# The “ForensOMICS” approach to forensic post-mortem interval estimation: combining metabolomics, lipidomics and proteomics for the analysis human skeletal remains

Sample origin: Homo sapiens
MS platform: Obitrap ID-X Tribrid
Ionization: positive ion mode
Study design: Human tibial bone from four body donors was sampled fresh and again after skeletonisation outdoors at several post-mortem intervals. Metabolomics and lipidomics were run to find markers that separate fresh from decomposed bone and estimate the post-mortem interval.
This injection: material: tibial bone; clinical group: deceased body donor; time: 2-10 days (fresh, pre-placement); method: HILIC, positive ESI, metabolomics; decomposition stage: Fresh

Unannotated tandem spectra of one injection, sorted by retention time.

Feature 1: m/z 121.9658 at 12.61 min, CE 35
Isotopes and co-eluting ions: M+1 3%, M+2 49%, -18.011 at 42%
62.9288 671
85.0971 604
94.0647 999
117.9478 587

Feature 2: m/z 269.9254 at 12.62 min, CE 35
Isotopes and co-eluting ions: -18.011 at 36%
56.0478 358
73.8611 281
78.4422 260
91.4299 256
132.7006 265
172.5592 256
173.4570 999
173.4662 401
206.8400 273
235.6936 275

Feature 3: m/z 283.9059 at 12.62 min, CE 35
73.0281 999
89.0592 638
106.9659 860
123.9926 778
133.0858 413
140.8588 332
182.9279 436
200.8270 370

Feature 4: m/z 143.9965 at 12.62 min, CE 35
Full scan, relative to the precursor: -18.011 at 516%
84.9594 999
108.0300 548
116.9712 825

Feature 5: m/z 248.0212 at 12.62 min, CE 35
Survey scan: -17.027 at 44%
72.9456 890
77.0824 802
118.9119 959
163.0163 999

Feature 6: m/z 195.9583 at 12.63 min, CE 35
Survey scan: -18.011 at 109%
58.9311 759
73.0280 999
75.0563 816
87.9273 699
108.9911 798
180.9745 739

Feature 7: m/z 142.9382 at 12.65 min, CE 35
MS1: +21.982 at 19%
52.5755 721
52.8112 610
52.8384 751
54.2331 597
60.6073 756
110.4327 691
113.9137 647
118.9668 999
128.5601 639

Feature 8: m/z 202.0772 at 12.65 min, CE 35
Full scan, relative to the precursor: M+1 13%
62.0786 39
63.0357 35
102.0908 37
193.7875 40
202.0771 999

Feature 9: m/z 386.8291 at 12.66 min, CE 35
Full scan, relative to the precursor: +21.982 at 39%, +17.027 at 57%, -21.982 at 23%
63.6012 309
65.2763 287
109.3381 279
145.3511 314
173.4644 999
208.9044 954
209.8879 323
250.3200 356

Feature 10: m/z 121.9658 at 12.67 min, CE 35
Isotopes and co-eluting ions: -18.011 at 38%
62.9286 959
80.0491 999

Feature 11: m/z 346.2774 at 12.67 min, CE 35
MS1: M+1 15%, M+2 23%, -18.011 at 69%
65.8822 145
75.0257 526
93.0362 999
117.0723 560
270.1302 181
286.2185 422
304.2291 616

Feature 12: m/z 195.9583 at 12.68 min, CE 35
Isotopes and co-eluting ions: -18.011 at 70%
102.9567 980
110.9039 938
128.0802 999
139.8517 964
140.1061 971

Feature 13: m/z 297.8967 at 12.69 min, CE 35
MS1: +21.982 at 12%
67.0132 383
87.0437 999
95.0855 402
123.8290 419
188.0375 459
284.1466 388

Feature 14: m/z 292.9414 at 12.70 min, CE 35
64.0455 678
101.0593 999
119.0857 685
153.1044 707
272.7182 721
274.0618 737
290.3427 685

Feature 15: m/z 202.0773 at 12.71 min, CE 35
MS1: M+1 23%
58.0434 36
60.9319 39
89.0556 34
94.0605 36
202.0771 999

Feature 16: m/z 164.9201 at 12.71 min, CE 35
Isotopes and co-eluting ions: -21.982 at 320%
54.0760 385
73.0040 435
76.4381 443
92.5706 441
145.2881 377
147.3346 598
147.3431 430
147.3524 809
147.3621 999
147.3709 764

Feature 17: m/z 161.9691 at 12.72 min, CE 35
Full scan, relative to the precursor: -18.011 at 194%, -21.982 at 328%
50.2356 812
62.2211 916
65.8432 807
68.2492 823
85.6468 999
89.0782 792
96.5421 777
99.2695 776
100.1940 942
105.2986 778

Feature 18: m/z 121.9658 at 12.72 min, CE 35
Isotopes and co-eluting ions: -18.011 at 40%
54.0320 634
74.9378 485
74.9813 587
80.0492 667
83.9632 522
93.0570 867
94.0648 999

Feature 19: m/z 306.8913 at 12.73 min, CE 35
59.0490 614
90.1203 708
113.8694 686
198.9809 694
220.1766 801
255.8797 999

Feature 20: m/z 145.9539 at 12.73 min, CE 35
62.9287 999
82.9888 205
86.0597 760
87.0630 772
115.8377 242
121.9656 308
122.9691 678

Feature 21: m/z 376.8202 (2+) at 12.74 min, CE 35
155.7977 221
159.8557 202
160.1819 179
173.4557 389
173.4642 581
198.8946 430
223.3205 197
251.8454 260
287.0636 239
296.8625 999

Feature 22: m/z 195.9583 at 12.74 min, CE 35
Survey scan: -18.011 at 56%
57.9256 999
77.9134 997
115.0943 969
172.1210 894

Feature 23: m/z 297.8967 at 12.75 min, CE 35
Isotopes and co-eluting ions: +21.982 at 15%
87.0438 999
125.9219 501
140.0160 417
268.9646 500

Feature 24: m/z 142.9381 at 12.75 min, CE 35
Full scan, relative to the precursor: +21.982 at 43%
56.0408 999
59.9300 948
119.1333 991

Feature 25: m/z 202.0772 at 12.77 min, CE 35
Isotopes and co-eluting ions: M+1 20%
63.9351 48
69.9010 34
82.0360 39
136.1281 36
152.1120 34
158.8695 35
202.0772 999

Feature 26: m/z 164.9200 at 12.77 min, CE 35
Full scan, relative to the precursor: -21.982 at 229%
52.1348 653
60.2717 682
61.2988 706
71.6971 717
79.3212 694
93.1486 672
126.9294 634
132.4012 739
164.9199 999

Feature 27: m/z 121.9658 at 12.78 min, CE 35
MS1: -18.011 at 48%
50.0808 544
58.9803 581
59.0564 648
62.9288 991
75.9288 839
80.0493 720
93.0568 730
94.0649 999

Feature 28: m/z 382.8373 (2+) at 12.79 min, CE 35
164.9200 999
170.9177 97
173.4551 211
173.4646 444
181.8577 109
261.8771 115
284.8693 265
593.5569 139
639.8246 125
642.8293 140

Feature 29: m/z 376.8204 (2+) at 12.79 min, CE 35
118.2134 121
173.4600 999
190.3756 145
198.8953 241
249.5337 154
278.8523 257
296.8628 619
426.8132 182
583.2156 160
665.5264 168

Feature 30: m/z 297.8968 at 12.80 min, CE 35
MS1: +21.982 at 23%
59.0310 450
75.8891 499
87.0436 999
174.0008 524

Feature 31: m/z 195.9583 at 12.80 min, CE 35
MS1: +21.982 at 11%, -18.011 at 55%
51.1126 474
53.9029 531
69.5376 502
70.8525 450
88.4428 521
94.2966 484
96.7534 620
152.0765 507
173.4596 999
185.5251 580

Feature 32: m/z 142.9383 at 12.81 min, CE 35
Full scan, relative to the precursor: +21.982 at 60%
52.9321 742
58.2696 741
59.2224 766
60.4943 912
61.5343 814
69.8601 763
70.3050 785
71.5440 739
82.6629 747
118.9669 999

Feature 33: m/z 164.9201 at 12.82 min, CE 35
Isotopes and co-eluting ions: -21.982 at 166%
52.9657 756
118.9894 756
125.8402 735
164.9203 999

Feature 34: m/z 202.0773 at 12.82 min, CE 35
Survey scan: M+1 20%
53.9630 34
59.0763 28
95.1063 37
165.8897 30
187.1502 28
187.7780 33
202.0771 999

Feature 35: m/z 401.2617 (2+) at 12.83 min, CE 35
147.3452 736
147.3539 950
147.3625 815
147.3713 559
173.4599 999
324.0149 478
326.8673 541
392.9632 468
413.7502 522
555.0752 519

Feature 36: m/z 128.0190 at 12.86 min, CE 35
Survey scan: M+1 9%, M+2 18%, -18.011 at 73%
56.8946 709
58.0649 877
59.0405 722
86.0597 999
89.8710 610
90.9904 618

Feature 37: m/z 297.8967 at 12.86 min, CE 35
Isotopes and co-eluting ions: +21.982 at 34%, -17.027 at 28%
75.9535 597
82.0119 793
87.0440 884
142.1573 601
274.8794 999
286.3508 713

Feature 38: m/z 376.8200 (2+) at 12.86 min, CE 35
142.9379 426
147.3439 660
147.3528 898
147.3618 987
147.3708 736
173.4621 999
198.3508 386
259.7910 524
296.8628 895
643.1068 495

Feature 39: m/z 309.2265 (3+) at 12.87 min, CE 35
147.3445 713
147.3522 999
147.3619 964
147.3718 597
147.3808 723
173.4578 670
257.8759 519
284.1465 547
429.3386 543
556.4054 519

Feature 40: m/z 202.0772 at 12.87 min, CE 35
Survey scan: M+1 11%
59.2903 29
63.0341 34
73.1298 29
96.1412 32
97.2027 31
173.4580 77
190.3764 33
195.6163 34
199.3412 29
202.0770 999

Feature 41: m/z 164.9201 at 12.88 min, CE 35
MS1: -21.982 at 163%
59.0658 700
73.1046 737
116.9309 707
164.9199 999

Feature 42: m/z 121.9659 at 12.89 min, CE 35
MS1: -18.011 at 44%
54.9469 747
80.0491 894
93.0569 999
94.0647 970

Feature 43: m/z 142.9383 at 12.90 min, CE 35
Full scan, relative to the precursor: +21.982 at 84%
53.6511 638
57.2746 726
60.6559 550
68.5198 559
81.3337 595
81.9275 669
85.1491 671
97.2449 611
113.8994 684
118.9669 999

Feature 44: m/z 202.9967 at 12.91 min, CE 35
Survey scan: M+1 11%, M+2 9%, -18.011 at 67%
59.0304 92
82.0135 218
98.0489 87
98.9826 85
100.0239 999
133.0494 86
179.9807 455
197.9911 233

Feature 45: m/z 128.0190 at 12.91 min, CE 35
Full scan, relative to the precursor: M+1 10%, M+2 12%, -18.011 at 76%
80.0809 740
84.9067 999
89.9732 821
105.0029 852

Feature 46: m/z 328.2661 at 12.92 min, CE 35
66.0266 136
70.0720 116
75.0258 300
89.0592 259
93.0362 369
98.9837 999
99.9665 136
117.0727 179
188.0609 151

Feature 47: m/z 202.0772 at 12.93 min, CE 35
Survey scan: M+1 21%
53.3073 31
64.3981 34
77.4482 33
78.7171 32
78.8626 30
80.3662 38
141.8386 31
161.3756 31
173.4604 155
202.0771 999

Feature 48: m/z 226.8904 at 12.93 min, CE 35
67.0082 267
100.1116 999
132.9197 333
192.2181 287
209.1644 427

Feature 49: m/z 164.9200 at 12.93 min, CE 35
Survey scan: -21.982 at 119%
58.1965 669
58.2826 870
59.1741 999
63.4260 821
79.8387 721
110.7361 681
123.7056 965
151.2691 772
154.9086 730
157.7308 879

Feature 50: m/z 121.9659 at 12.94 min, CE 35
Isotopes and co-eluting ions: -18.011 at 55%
57.0010 548
57.9051 774
59.9428 687
93.0569 999
94.0645 853

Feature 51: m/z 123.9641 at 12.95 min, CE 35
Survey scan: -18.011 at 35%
65.8948 561
68.8945 564
96.0440 999
116.0641 578

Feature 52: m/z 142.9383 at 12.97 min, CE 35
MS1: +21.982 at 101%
63.9966 894
94.9170 999
100.8519 905
135.0489 930

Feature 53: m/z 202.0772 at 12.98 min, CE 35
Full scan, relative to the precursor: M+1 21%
54.9524 32
63.0539 38
163.1788 31
165.0739 31
202.0770 999

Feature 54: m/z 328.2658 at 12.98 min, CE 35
75.0258 401
93.0362 649
98.9837 999
117.0724 203
122.9337 151
133.0853 178
216.2123 152
285.3258 163
298.3252 160
304.2290 189

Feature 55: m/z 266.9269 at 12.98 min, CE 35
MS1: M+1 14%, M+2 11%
64.9967 533
65.0384 565
72.0377 594
89.0593 862
220.9804 999

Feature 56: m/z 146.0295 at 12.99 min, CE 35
52.9857 204
62.9287 999
86.0596 641
87.0630 783
121.9657 295
122.9690 336

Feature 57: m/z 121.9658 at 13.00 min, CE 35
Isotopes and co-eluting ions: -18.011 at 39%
60.8939 632
74.8901 705
80.0491 839
94.0649 999
104.9524 706
116.0509 623

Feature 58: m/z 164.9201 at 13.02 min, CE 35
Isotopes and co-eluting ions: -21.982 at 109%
57.1713 999
61.9267 859
62.7945 872
64.8408 869
74.2484 894
91.2967 932
103.2869 990
125.2699 872
143.2432 970
156.3973 922

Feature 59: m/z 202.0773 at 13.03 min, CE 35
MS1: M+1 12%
80.2331 37
83.1854 35
93.7659 33
129.5156 33
141.7495 33
167.5969 35
173.4606 97
183.1609 34
199.9581 36
202.0770 999

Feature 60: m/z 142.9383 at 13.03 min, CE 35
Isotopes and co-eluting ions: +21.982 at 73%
50.7761 828
54.5697 713
54.6802 951
59.0543 799
61.4590 677
71.8386 831
85.2016 723
87.0738 999
90.1203 755
93.6544 741
